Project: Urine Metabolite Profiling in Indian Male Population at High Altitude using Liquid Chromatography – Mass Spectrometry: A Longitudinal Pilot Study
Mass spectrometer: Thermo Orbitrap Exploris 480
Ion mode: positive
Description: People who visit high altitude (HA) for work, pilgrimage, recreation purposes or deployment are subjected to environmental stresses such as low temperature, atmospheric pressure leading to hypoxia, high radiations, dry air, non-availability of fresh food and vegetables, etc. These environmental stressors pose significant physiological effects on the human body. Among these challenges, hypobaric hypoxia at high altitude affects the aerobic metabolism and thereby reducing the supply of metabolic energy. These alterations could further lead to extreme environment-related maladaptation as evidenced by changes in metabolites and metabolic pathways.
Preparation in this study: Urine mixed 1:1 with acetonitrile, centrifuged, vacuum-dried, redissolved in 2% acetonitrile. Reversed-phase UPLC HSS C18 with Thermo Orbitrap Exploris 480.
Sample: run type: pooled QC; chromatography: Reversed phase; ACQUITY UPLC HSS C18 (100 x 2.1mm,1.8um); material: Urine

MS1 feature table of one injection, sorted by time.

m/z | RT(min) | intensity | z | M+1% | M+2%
130.065 | 6.21 | 1.5e7 | 1 | 16 | -
183.102 | 6.21 | 7.1e6 | - | - | -
343.139 | 6.21 | 4.8e6 | - | - | -
372.184 | 6.21 | 3.8e6 | - | - | -
663.320 | 6.21 | 3.4e6 | - | - | -
405.176 | 6.21 | 3.1e6 | - | - | -
193.097 | 6.22 | 1.4e7 | - | - | -
433.237 | 6.22 | 9.7e6 | 1 | 24 | -
361.140 | 6.22 | 9.1e6 | - | - | -
548.292 | 6.22 | 6.1e6 | - | - | -
465.162 | 6.22 | 6.0e6 | - | - | -
487.218 | 6.22 | 5.6e6 | - | - | -
311.186 | 6.22 | 4.3e6 | - | - | -
725.181 | 6.22 | 3.9e6 | - | - | -
397.161 | 6.22 | 3.9e6 | - | - | -
177.091 | 6.22 | 3.8e6 | - | - | -
390.059 | 6.22 | 3.8e6 | - | - | -
206.121 | 6.22 | 3.6e6 | - | - | -
421.182 | 6.22 | 3.4e6 | - | - | -
399.165 | 6.22 | 2.5e6 | - | - | -
444.177 | 6.22 | 2.3e6 | - | - | -
386.218 | 6.24 | 2.0e7 | 1 | 20 | -
374.085 | 6.24 | 1.4e7 | 1 | 17 | -
429.213 | 6.24 | 1.3e7 | 1 | 18 | -
230.073 | 6.24 | 1.1e7 | - | - | -
412.136 | 6.24 | 9.3e6 | - | - | -
325.165 | 6.24 | 8.6e6 | - | - | -
411.202 | 6.24 | 8.3e6 | 1 | 30 | -
390.249 | 6.24 | 6.8e6 | - | - | -
561.229 | 6.24 | 5.4e6 | - | - | -
252.123 | 6.24 | 5.4e6 | - | - | -
376.179 | 6.24 | 3.7e6 | - | - | -
218.081 | 6.24 | 3.6e6 | - | - | -
523.179 | 6.24 | 3.3e6 | - | - | -
292.158 | 6.24 | 2.8e6 | - | - | -
232.070 | 6.24 | 2.5e6 | - | - | -
307.154 | 6.24 | 2.5e6 | - | - | -
247.100 | 6.26 | 1.3e7 | 1 | 22 | 45
392.156 | 6.26 | 1.2e7 | - | - | -
290.142 | 6.26 | 6.0e6 | - | - | -
480.187 | 6.26 | 4.9e6 | - | - | -
373.150 | 6.26 | 4.6e6 | - | - | -
174.113 | 6.26 | 2.6e6 | - | - | -
130.050 | 6.27 | 2.2e7 | - | - | -
281.105 | 6.27 | 1.3e7 | - | - | -
578.339 | 6.27 | 1.1e7 | - | - | -
370.209 | 6.27 | 6.9e6 | - | - | -
183.186 | 6.27 | 6.5e6 | - | - | -
303.155 | 6.27 | 5.2e6 | 1 | 23 | -
466.265 | 6.27 | 4.5e6 | - | - | -
801.903 | 6.27 | 4.1e6 | - | - | -
212.128 | 6.27 | 3.7e6 | - | - | -
295.106 | 6.27 | 3.5e6 | - | - | -
137.060 | 6.27 | 3.0e6 | - | - | -
371.171 | 6.27 | 3.0e6 | - | - | -
111.080 | 6.27 | 3.0e6 | - | - | -
239.139 | 6.29 | 1.1e7 | - | - | -
129.066 | 6.29 | 1.0e7 | - | - | -
147.077 | 6.29 | 8.1e6 | - | - | -
360.213 | 6.29 | 8.0e6 | - | - | -
535.274 | 6.29 | 7.5e6 | - | - | -
801.653 | 6.29 | 4.1e6 | - | - | -
280.154 | 6.29 | 4.1e6 | - | - | -
101.071 | 6.29 | 3.8e6 | - | - | -
294.170 | 6.29 | 3.7e6 | - | - | -
211.144 | 6.29 | 3.4e6 | - | - | -
394.209 | 6.29 | 3.0e6 | - | - | -
271.202 | 6.29 | 3.0e6 | - | - | -
253.180 | 6.29 | 2.8e6 | - | - | -
372.239 | 6.30 | 1.1e7 | 1 | 25 | -
560.997 | 6.30 | 4.2e6 | 3 | 112 | -
840.992 | 6.30 | 3.6e6 | - | - | -
608.386 | 6.32 | 2.1e7 | 1 | 30 | -
306.174 | 6.32 | 1.4e7 | - | - | -
502.229 | 6.32 | 1.0e7 | 1 | 22 | -
669.266 | 6.32 | 9.7e6 | - | - | -
458.203 | 6.32 | 5.2e6 | - | - | -
296.150 | 6.32 | 4.9e6 | - | - | -
289.165 | 6.32 | 4.1e6 | - | - | -
208.097 | 6.32 | 3.9e6 | - | - | -
436.182 | 6.32 | 3.5e6 | - | - | -
410.149 | 6.32 | 3.5e6 | - | - | -
200.128 | 6.32 | 3.1e6 | - | - | -
329.171 | 6.32 | 2.4e6 | - | - | -
443.192 | 6.34 | 1.0e7 | - | - | -
249.149 | 6.34 | 9.3e6 | 1 | 16 | -
382.171 | 6.34 | 8.5e6 | 1 | 17 | -
322.169 | 6.34 | 8.5e6 | - | - | -
248.092 | 6.34 | 6.0e6 | - | - | -
433.113 | 6.34 | 5.9e6 | 1 | 22 | -
403.197 | 6.34 | 5.9e6 | 1 | 21 | -
258.134 | 6.34 | 5.3e6 | - | - | -
313.165 | 6.34 | 5.0e6 | - | - | -
362.181 | 6.34 | 4.8e6 | - | - | -
222.113 | 6.34 | 4.5e6 | - | - | -
245.139 | 6.34 | 4.5e6 | - | - | -
434.166 | 6.34 | 3.9e6 | - | - | -
166.086 | 6.34 | 3.8e6 | - | - | -
332.153 | 6.34 | 3.6e6 | - | - | -
354.176 | 6.34 | 3.5e6 | - | - | -
